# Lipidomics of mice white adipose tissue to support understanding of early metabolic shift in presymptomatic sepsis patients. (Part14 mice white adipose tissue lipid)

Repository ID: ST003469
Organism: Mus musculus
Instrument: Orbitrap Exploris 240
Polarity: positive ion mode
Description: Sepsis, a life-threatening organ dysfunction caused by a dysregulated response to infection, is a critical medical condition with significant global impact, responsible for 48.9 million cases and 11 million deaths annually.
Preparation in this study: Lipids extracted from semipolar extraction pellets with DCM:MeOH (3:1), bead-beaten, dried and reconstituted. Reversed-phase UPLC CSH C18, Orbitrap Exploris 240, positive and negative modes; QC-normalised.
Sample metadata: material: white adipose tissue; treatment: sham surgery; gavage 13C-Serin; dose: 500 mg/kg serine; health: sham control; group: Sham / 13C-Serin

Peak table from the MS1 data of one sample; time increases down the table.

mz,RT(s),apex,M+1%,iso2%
625.444,426,2.4e6,41,10
676.553,426,2.1e6,47,-
648.521,426,1.9e6,44,-
641.418,426,1.7e6,41,16
439.415,426,1.2e6,37,-
662.537,426,1.1e6,41,-
456.441,426,1.1e6,33,-
461.397,426,9.1e5,34,-
594.473,427,1.5e6,37,-
660.519,428,1.7e6,53,-
714.507,429,3.8e6,56,21
372.311,429,2.9e6,27,-
858.599,429,1.8e6,53,-
766.535,429,8.4e5,54,-
678.543,430,5.1e6,41,-
576.498,430,1.2e6,27,-
730.598,430,1.0e6,-,-
675.540,430,7.9e5,-,-
698.536,430,3.3e6,49,-
774.292,430,1.6e6,-,-
726.568,430,9.3e5,-,-
836.545,431,6.3e6,56,24
674.536,432,1.7e6,-,-
729.590,432,1.4e6,-,-
634.482,432,1.3e6,47,-
674.502,432,1.2e6,-,-
1456.063,432,9.5e5,-,-
654.565,432,9.2e5,-,-
646.480,433,4.8e6,46,18
1109.821,433,3.5e6,-,-
1110.316,433,2.1e6,-,-
1117.302,433,1.6e6,133,-
750.252,433,1.6e6,-,-
1477.093,433,1.5e6,-,-
1159.785,433,9.9e5,-,-
299.062,433,8.1e5,-,-
892.530,433,7.6e5,-,-
766.574,433,3.0e6,-,-
385.754,433,2.5e6,35,-
1454.057,433,2.4e6,-,-
667.173,433,2.3e6,51,44
1143.805,433,1.8e6,57,-
534.488,433,1.4e6,50,-
1182.279,433,1.4e6,-,-
1378.026,433,1.2e6,92,-
805.646,433,1.1e6,-,-
786.024,433,8.9e5,-,-
772.291,434,3.7e6,74,-
743.540,434,3.2e6,-,-
816.503,434,2.3e6,47,-
733.445,434,2.2e6,-,-
775.289,434,1.6e6,-,-
790.249,434,1.3e6,55,-
611.506,434,1.1e6,-,-
224.128,434,1.1e6,-,-
1126.294,434,7.8e5,-,-
786.310,434,7.6e5,-,-
751.531,435,3.4e6,88,-
1109.318,435,2.5e6,-,-
1404.042,435,2.1e6,89,50
1486.084,435,2.0e6,99,50
755.036,435,1.9e6,-,-
1120.814,435,1.5e6,-,-
1475.090,435,1.3e6,190,-
891.530,435,1.1e6,-,-
552.499,435,9.6e5,-,-
628.196,435,8.9e5,-,-
528.498,435,3.9e6,47,-
1144.307,435,1.6e6,-,-
1110.819,435,1.4e6,-,-
1151.791,435,9.5e5,-,-
1477.594,435,8.0e5,-,-
744.045,436,3.5e6,-,-
760.197,436,2.1e6,77,52
1143.306,437,1.4e6,-,-
652.554,437,1.2e6,-,-
703.577,437,8.2e5,-,-
582.509,438,2.8e6,39,-
767.575,438,1.6e6,-,-
587.466,438,1.1e6,-,-
339.289,439,2.7e6,35,-
508.472,439,2.7e6,51,-
421.405,439,1.7e6,42,-
730.536,439,1.1e6,-,-
456.441,439,1.0e6,-,-
610.541,439,9.7e5,-,-
477.430,439,9.6e5,-,-
696.494,439,9.4e5,-,-
638.572,439,9.0e5,-,-
909.545,439,1.5e6,57,-
776.534,439,1.1e6,84,-
636.522,439,9.8e5,-,-
565.484,439,8.5e5,-,-
510.487,439,7.9e5,-,-
846.603,440,1.4e6,-,-
768.545,440,1.2e6,67,-
536.504,440,8.2e5,-,-
925.516,440,7.8e5,-,-
627.536,441,6.9e6,49,15
704.557,441,5.2e6,-,-
880.587,441,1.0e6,-,-
740.523,441,3.7e6,59,22
858.599,441,1.3e6,70,-
772.573,442,2.1e6,-,-
801.544,442,1.8e6,-,-
805.051,442,1.4e6,-,-
1159.837,442,9.7e5,111,-
1193.328,442,8.5e5,-,-
554.513,442,8.4e5,-,-
786.506,442,8.3e5,-,-
820.524,443,6.3e6,54,25
790.574,443,3.3e6,60,-
203.086,443,3.0e6,-,-
705.561,443,2.3e6,-,-
742.572,443,1.8e6,-,-
930.607,443,1.5e6,-,-
674.535,443,2.7e6,52,-
780.592,443,2.0e6,48,-
866.525,443,1.6e6,64,-
1184.333,443,1.5e6,122,-
1192.828,443,1.4e6,-,-
787.587,444,2.7e6,-,-
1454.056,444,2.6e6,95,62
410.762,444,2.0e6,-,-
802.043,444,1.7e6,-,-
793.559,444,1.5e6,95,-
743.579,444,1.2e6,-,-
782.063,445,1.1e6,-,-
1173.343,445,9.2e5,-,-
675.506,445,8.2e5,-,-
227.451,445,7.5e5,-,-
299.222,446,8.2e5,-,-
802.550,446,8.0e5,-,-
714.507,446,7.6e5,-,-
439.415,446,1.8e6,38,-
698.538,446,1.5e6,48,-
789.542,446,1.5e6,85,-
522.488,447,1.3e6,-,-
763.531,448,4.2e6,-,-
758.660,448,4.1e6,45,-
724.522,448,2.2e6,-,-
759.502,448,1.9e6,-,-
526.446,448,1.7e6,31,-
1490.118,448,1.1e6,-,-
540.498,448,1.1e6,-,-
777.544,448,7.6e5,-,-
1430.058,448,1.3e6,103,54
1480.075,448,8.8e5,107,77
1194.827,448,8.2e5,-,-
740.559,449,4.7e6,46,-
748.527,450,2.2e6,-,-
610.481,450,9.9e5,48,-
624.520,450,9.9e5,46,-
620.488,450,9.4e5,-,-
554.478,450,7.6e5,48,-
634.481,450,1.9e6,-,-
711.516,450,1.6e6,-,-
659.526,450,1.3e6,-,-
769.558,450,8.2e5,72,-
587.427,451,1.2e6,37,-
639.539,451,7.7e5,-,-
603.402,452,1.2e6,33,-
610.507,452,1.2e6,-,-
586.438,452,1.1e6,-,-
598.504,452,8.7e5,-,-
710.512,452,3.7e6,-,-
1491.119,452,9.7e5,-,-
754.575,453,1.9e6,50,-
483.441,453,1.1e6,-,-
816.263,454,2.9e6,79,69
749.532,454,1.6e6,-,-
771.514,454,8.1e5,-,-
908.293,454,5.2e6,84,68
873.160,454,1.4e6,-,-
859.183,454,1.1e6,56,38
817.193,455,4.2e6,77,67
728.558,455,3.6e6,47,-
836.199,455,3.5e6,73,58
894.277,455,2.4e6,-,-
857.183,455,1.4e6,-,-
858.182,455,1.3e6,-,-
830.567,456,4.9e6,53,-
895.277,456,2.4e6,67,39
874.160,456,1.6e6,67,28
577.519,456,1.4e6,48,-
686.219,456,1.2e6,64,55
678.602,456,8.2e5,40,-
691.545,456,7.7e5,-,-
879.246,456,9.9e5,-,-
750.538,456,9.6e5,-,-
878.244,456,9.4e5,-,-
580.494,456,9.2e5,47,-
864.230,456,8.3e5,88,73
846.541,457,1.4e6,51,-
536.504,457,1.3e6,41,-
880.590,457,9.9e5,55,-
518.493,457,8.4e5,-,-
690.542,458,1.6e6,-,-
722.557,459,1.3e6,41,-
771.573,460,2.3e6,29,-
672.153,460,8.3e5,-,-
708.615,461,3.3e6,53,-
759.663,461,2.7e6,-,-
759.644,461,2.5e6,-,-
670.156,461,2.1e6,-,-
1183.329,461,8.8e5,-,-
812.545,461,7.0e6,57,21
657.506,461,1.3e6,61,-
797.161,461,9.7e5,68,53
681.584,461,9.1e5,-,-
1393.083,461,7.8e5,-,-
796.525,462,6.0e6,54,21
819.282,462,1.2e6,74,-
781.055,462,1.2e6,-,-
843.524,462,1.0e6,-,-
781.188,462,9.0e5,69,76
1156.322,462,8.8e5,108,-
698.512,463,5.0e6,44,11
669.155,463,3.5e6,-,-
804.263,463,3.4e6,-,-
806.263,463,2.3e6,43,20
671.152,463,1.8e6,-,-
788.546,463,1.5e6,-,-
848.542,463,9.4e5,72,-
917.544,463,9.0e5,-,-
1418.062,463,9.0e5,70,-
1182.829,463,8.1e5,80,-
660.497,463,5.6e6,-,-
793.583,463,1.7e6,-,-
769.554,463,1.7e6,85,-
777.540,463,1.6e6,80,-
582.473,463,1.5e6,53,-
680.580,463,1.4e6,-,-
439.415,464,9.0e5,-,-
1148.337,464,7.9e5,193,-
674.537,465,2.5e6,-,-
661.501,465,2.6e6,29,-
678.567,465,2.5e6,44,-
805.267,465,2.4e6,-,-
842.522,465,1.6e6,-,-
398.762,465,1.1e6,55,-
692.585,465,8.1e5,64,-
736.584,466,2.6e6,51,15
707.602,466,2.0e6,-,-
655.493,466,1.8e6,45,-
838.560,466,1.6e6,52,21
675.537,467,1.2e6,-,-
671.463,467,8.6e5,39,-
483.441,468,8.3e5,-,-
873.584,469,1.1e6,75,-
564.463,469,8.6e5,43,-
612.520,470,1.6e6,45,-
411.383,470,1.2e6,30,-
482.457,471,1.2e6,33,-
617.476,471,9.5e5,52,-
510.488,471,1.1e6,25,-
728.267,472,1.3e6,70,56
538.519,472,9.6e5,53,-
626.535,472,9.4e5,41,-
465.430,473,2.3e6,42,-
598.505,473,2.3e6,-,-
655.569,473,9.5e5,29,-
524.504,473,9.2e5,44,-
591.438,473,7.9e5,46,-
461.435,474,2.6e6,44,-
717.594,474,1.4e6,50,18
657.506,474,3.0e6,55,-
712.522,474,2.4e6,34,18
385.274,474,1.8e6,27,-
599.508,474,1.0e6,-,-
730.571,474,1.0e6,-,-
496.473,474,8.1e5,41,-
586.483,475,4.3e6,41,-
852.231,475,2.5e6,82,67
607.412,475,1.5e6,41,11
673.477,475,1.2e6,60,-
708.614,476,6.7e6,49,14
676.549,476,9.1e5,-,-
912.198,476,8.7e5,-,-
822.541,476,3.0e6,50,23
788.544,476,2.8e6,56,-
762.602,476,2.0e6,44,14
694.599,476,1.8e6,36,-
834.600,477,4.8e6,54,-
680.582,477,3.7e6,47,18
822.592,477,1.6e6,-,-
634.504,478,3.3e6,50,20
430.380,478,2.1e6,37,-
429.373,478,1.3e6,-,-
736.529,478,1.2e6,-,-
662.536,478,1.1e6,58,-
639.458,478,8.4e5,44,-
766.575,479,3.8e6,47,-
608.490,479,8.5e5,-,-
762.502,480,1.3e6,68,-
813.609,480,8.0e5,30,-
675.538,481,1.0e6,-,-
749.577,481,1.0e6,-,-
536.504,482,1.0e6,38,-
768.590,482,6.8e6,43,-
650.535,482,1.9e6,41,-
447.419,482,1.1e6,-,-
617.419,482,9.3e5,-,-
706.597,482,8.3e5,-,-
730.599,482,7.5e5,67,-
674.536,483,2.6e6,-,-
601.444,483,1.4e6,56,-
778.577,483,7.7e5,-,-
748.528,484,5.8e6,55,21
626.477,484,2.5e6,45,-
965.296,484,1.6e6,-,-
986.330,484,1.3e6,-,-
356.070,484,1.0e6,-,-
818.213,484,1.0e6,-,-
909.247,484,9.1e5,-,-
596.489,485,6.1e6,37,-
945.198,485,3.8e6,78,73
479.446,485,2.9e6,-,-
268.978,485,2.0e6,-,-
927.390,485,2.0e6,-,-
951.283,485,1.5e6,-,-
938.286,485,1.2e6,71,72
231.321,485,8.5e5,-,-
1166.136,485,8.2e5,-,-
760.201,485,8.1e5,-,-
227.022,485,7.7e5,-,-
966.317,486,6.0e6,95,85
925.149,486,5.1e6,90,48
889.232,486,4.7e6,66,73
359.028,486,3.1e6,26,20
926.425,486,1.3e6,-,-
203.081,486,1.2e6,-,-
445.120,486,1.2e6,-,-
238.099,486,1.1e6,-,-
925.368,486,3.7e6,81,-
355.070,486,3.1e6,-,-
816.215,486,2.3e6,64,-
299.062,486,2.2e6,24,-
925.114,486,1.6e6,90,-
970.317,486,1.6e6,-,-
925.427,486,1.4e6,-,-
225.043,486,1.2e6,-,-
429.089,486,1.2e6,-,-
231.071,486,1.1e6,-,-
308.025,486,1.0e6,-,-
654.126,486,9.2e5,-,-
834.222,486,9.0e5,-,-
925.392,487,4.0e6,91,-
743.175,487,4.0e6,65,53
815.215,487,2.5e6,-,-
371.101,487,1.4e6,-,-
285.009,487,1.4e6,-,-
835.226,487,9.3e5,-,-
925.173,487,3.9e6,93,51
653.125,487,1.3e6,-,-
624.520,488,3.0e6,43,-
203.086,488,2.7e6,-,-
227.451,488,9.8e5,-,-
848.542,488,8.5e5,-,-
655.121,488,7.8e5,-,-
796.526,489,5.4e6,56,17
738.541,489,3.0e6,47,-
777.542,489,2.1e6,56,-
398.762,489,1.5e6,-,-
526.447,489,1.2e6,-,-
1183.328,489,9.0e5,-,-
566.478,489,3.2e6,-,-
759.663,489,2.6e6,-,-
832.659,489,7.7e5,-,-
917.545,489,7.5e5,-,-
698.513,490,5.4e6,48,-
1474.120,490,4.0e6,80,39
842.522,490,1.9e6,-,-
833.227,490,1.3e6,-,-
770.061,490,1.1e6,-,-
691.512,490,8.3e5,-,-
1456.077,490,8.0e5,-,-
759.502,491,1.9e6,-,-
399.264,491,7.9e5,-,-
781.054,491,1.1e6,-,-
784.633,491,7.5e5,-,-
567.481,492,1.1e6,-,-
831.658,492,1.1e6,-,-
1450.121,492,1.0e6,-,-
702.212,492,8.4e5,-,-
714.542,493,1.3e6,33,-
859.183,493,1.1e6,-,-
817.192,493,4.4e6,74,63
911.294,493,3.1e6,49,24
437.399,493,1.6e6,29,-
608.489,493,1.0e6,37,-
775.596,495,2.5e6,54,-
906.604,495,1.9e6,43,-
818.607,495,1.6e6,68,-
874.161,495,1.2e6,76,56
745.153,495,8.8e5,-,-
746.155,495,8.0e5,-,-
600.519,495,7.8e5,-,-
880.262,495,4.7e6,84,79
857.184,495,1.9e6,62,-
